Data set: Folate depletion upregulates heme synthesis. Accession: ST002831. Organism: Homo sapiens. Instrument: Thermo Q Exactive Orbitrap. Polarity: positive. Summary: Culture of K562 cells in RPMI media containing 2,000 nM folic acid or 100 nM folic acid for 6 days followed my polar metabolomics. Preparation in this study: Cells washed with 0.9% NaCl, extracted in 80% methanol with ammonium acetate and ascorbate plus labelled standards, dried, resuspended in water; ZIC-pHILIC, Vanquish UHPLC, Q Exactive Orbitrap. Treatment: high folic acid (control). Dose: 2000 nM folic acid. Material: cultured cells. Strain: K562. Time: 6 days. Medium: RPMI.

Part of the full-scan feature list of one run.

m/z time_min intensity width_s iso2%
227.139 4.73 4.9e5 80 -
84.509 4.73 2.6e5 39 -
188.019 4.73 2.5e5 19 -
437.141 4.73 2.3e5 19 -
232.019 4.73 2.3e5 19 -
286.140 4.73 2.1e5 24 -
202.035 4.73 2.0e5 17 -
226.083 4.73 1.8e5 17 -
200.165 4.73 1.8e5 17 -
283.093 4.73 1.8e5 48 -
84.508 4.73 1.7e5 45 -
815.635 4.73 1.6e5 28 -
735.573 4.73 1.4e5 24 -
303.119 4.73 1.2e5 11 -
166.079 4.77 6.7e5 15 -
337.065 4.77 5.7e5 24 -
120.076 4.77 4.7e5 11 -
348.093 4.77 4.0e5 26 -
410.175 4.77 2.9e5 15 -
230.114 4.77 2.5e5 26 -
202.085 4.77 2.5e5 35 -
270.061 4.77 2.3e5 30 -
774.636 4.77 1.8e5 26 -
297.071 4.77 1.8e5 32 -
175.072 4.77 1.5e5 11 -
277.103 4.77 1.4e5 22 -
340.065 4.77 1.3e5 15 -
433.332 4.77 1.3e5 32 -
120.083 4.81 1.3e6 13 -
287.124 4.81 1.0e6 17 -
191.067 4.81 9.9e5 15 -
187.108 4.81 6.2e5 19 -
352.151 4.81 6.1e5 13 -
120.076 4.81 4.6e5 13 -
309.106 4.81 2.5e5 13 -
230.077 4.81 2.5e5 22 -
77.039 4.81 2.3e5 9 -
184.024 4.81 2.3e5 22 -
120.046 4.81 2.1e5 9 -
269.113 4.81 2.1e5 41 -
